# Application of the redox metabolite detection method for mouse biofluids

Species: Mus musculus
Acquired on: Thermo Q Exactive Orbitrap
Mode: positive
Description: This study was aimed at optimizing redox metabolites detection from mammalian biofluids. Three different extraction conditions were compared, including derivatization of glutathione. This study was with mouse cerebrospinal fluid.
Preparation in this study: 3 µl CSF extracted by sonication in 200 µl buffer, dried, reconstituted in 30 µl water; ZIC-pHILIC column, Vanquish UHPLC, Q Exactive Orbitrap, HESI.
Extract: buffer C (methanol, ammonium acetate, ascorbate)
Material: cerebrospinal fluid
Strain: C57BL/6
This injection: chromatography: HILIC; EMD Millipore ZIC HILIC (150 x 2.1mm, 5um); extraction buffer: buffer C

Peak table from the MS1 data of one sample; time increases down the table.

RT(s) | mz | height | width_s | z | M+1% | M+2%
866 | 465.376 | 1.7e4 | 11 | - | - | -
866 | 488.300 | 1.7e4 | 39 | - | - | -
866 | 174.112 | 1.5e4 | 9 | - | - | -
866 | 100.039 | 1.5e4 | 38 | - | - | -
866 | 107.085 | 1.4e4 | 21 | - | - | -
866 | 231.159 | 1.3e4 | 15 | - | - | -
866 | 289.273 | 1.3e4 | 17 | - | - | -
867 | 322.910 | 3.0e4 | 108 | - | - | -
867 | 170.925 | 2.5e4 | 60 | - | - | -
867 | 218.936 | 1.9e4 | 60 | - | - | -
867 | 143.070 | 1.3e4 | 12 | - | - | -
867 | 99.055 | 1.3e4 | 29 | - | - | -
869 | 100.024 | 3.1e4 | 384 | - | - | -
869 | 212.986 | 1.7e4 | 35 | - | - | -
869 | 155.081 | 1.6e4 | 17 | - | - | -
869 | 222.112 | 1.5e4 | 12 | - | - | -
870 | 120.972 | 5.2e4 | 186 | - | - | -
870 | 101.071 | 2.6e4 | 12 | - | - | -
870 | 179.128 | 1.4e4 | 23 | - | - | -
872 | 175.112 | 2.5e4 | 92 | - | - | -
872 | 247.226 | 1.8e4 | 69 | - | - | -
872 | 243.936 | 1.5e4 | 11 | - | - | -
873 | 130.933 | 3.5e4 | 144 | - | - | -
873 | 173.165 | 3.1e4 | 92 | - | - | -
873 | 545.460 | 2.5e4 | 94 | - | - | -
873 | 125.037 | 2.0e4 | 21 | - | - | -
873 | 194.154 | 1.9e4 | 23 | - | - | -
873 | 288.195 | 1.9e4 | 45 | - | - | -
873 | 372.065 | 1.8e4 | 18 | - | - | -
873 | 154.050 | 1.7e4 | 59 | - | - | -
873 | 400.350 | 1.7e4 | 45 | - | - | -
873 | 116.002 | 1.6e4 | 44 | - | - | -
873 | 254.175 | 1.6e4 | 14 | - | - | -
873 | 91.054 | 1.5e4 | 45 | - | - | -
873 | 165.127 | 1.4e4 | 12 | - | - | -
873 | 137.132 | 1.2e4 | 14 | - | - | -
875 | 156.138 | 2.9e4 | 59 | - | - | -
875 | 179.990 | 2.0e4 | 29 | - | - | -
875 | 183.174 | 1.9e4 | 20 | - | - | -
875 | 188.941 | 1.6e4 | 21 | - | - | -
875 | 199.096 | 1.6e4 | 18 | - | - | -
875 | 189.122 | 1.2e4 | 9 | - | - | -
876 | 180.044 | 2.5e4 | 65 | - | - | -
878 | 624.234 | 1.7e4 | 11 | - | - | -
879 | 171.959 | 2.1e4 | 30 | - | - | -
879 | 83.085 | 1.6e4 | 15 | - | - | -
879 | 334.873 | 1.4e4 | 8 | - | - | -
881 | 98.984 | 3.1e4 | 9 | - | - | -
881 | 185.118 | 2.8e4 | 15 | - | - | -
881 | 260.912 | 2.2e4 | 253 | - | - | -
881 | 213.185 | 2.1e4 | 116 | - | - | -
881 | 117.102 | 2.0e4 | 42 | - | - | -
881 | 145.122 | 1.9e4 | 56 | - | - | -
881 | 444.331 | 1.8e4 | 11 | - | - | -
881 | 198.112 | 1.8e4 | 27 | - | - | -
881 | 302.868 | 1.7e4 | 26 | - | - | -
881 | 240.096 | 1.6e4 | 65 | - | - | -
881 | 131.107 | 1.3e4 | 9 | - | - | -
882 | 197.101 | 5.0e4 | 24 | - | - | -
882 | 175.113 | 3.6e4 | 21 | - | - | -
882 | 158.092 | 3.2e4 | 23 | - | - | -
882 | 482.404 | 2.7e4 | 101 | - | - | -
882 | 340.881 | 2.2e4 | 74 | - | - | -
882 | 177.123 | 2.0e4 | 41 | - | - | -
882 | 832.239 | 1.9e4 | 15 | - | - | -
882 | 380.336 | 1.7e4 | 50 | - | - | -
882 | 155.982 | 1.6e4 | 33 | - | - | -
882 | 181.159 | 1.6e4 | 26 | - | - | -
882 | 169.170 | 1.4e4 | 9 | - | - | -
884 | 187.132 | 1.8e4 | 50 | - | - | -
884 | 165.091 | 1.5e4 | 48 | - | - | -
884 | 202.917 | 1.4e4 | 21 | - | - | -
884 | 255.009 | 1.2e4 | 11 | - | - | -
885 | 116.071 | 2.3e4 | 39 | - | - | -
885 | 159.065 | 2.3e4 | 117 | - | - | -
885 | 164.920 | 1.9e4 | 17 | - | - | -
885 | 235.154 | 1.9e4 | 35 | - | - | -
885 | 174.112 | 1.8e4 | 36 | - | - | -
885 | 167.104 | 1.7e4 | 26 | - | - | -
885 | 186.912 | 1.6e4 | 42 | - | - | -
885 | 275.164 | 1.6e4 | 35 | - | - | -
887 | 176.116 | 5.7e4 | 21 | - | - | -
887 | 184.130 | 4.7e4 | 23 | - | - | -
887 | 122.084 | 2.6e4 | 15 | - | - | -
887 | 130.097 | 2.6e4 | 30 | - | - | -
887 | 101.071 | 2.3e4 | 163 | - | - | -
887 | 340.267 | 2.3e4 | 12 | - | - | -
887 | 183.149 | 1.9e4 | 57 | - | - | -
887 | 424.363 | 1.9e4 | 8 | - | - | -
887 | 194.154 | 1.8e4 | 62 | - | - | -
887 | 184.920 | 1.7e4 | 54 | - | - | -
887 | 422.337 | 1.7e4 | 14 | - | - | -
887 | 155.070 | 1.7e4 | 11 | - | - | -
887 | 155.047 | 1.6e4 | 15 | - | - | -
888 | 207.109 | 5.3e4 | 21 | - | - | -
888 | 120.089 | 2.7e4 | 89 | - | - | -
888 | 229.091 | 2.0e4 | 23 | - | - | -
888 | 144.102 | 1.8e4 | 20 | - | - | -
888 | 219.083 | 1.7e4 | 23 | - | - | -
888 | 153.066 | 1.6e4 | 14 | - | - | -
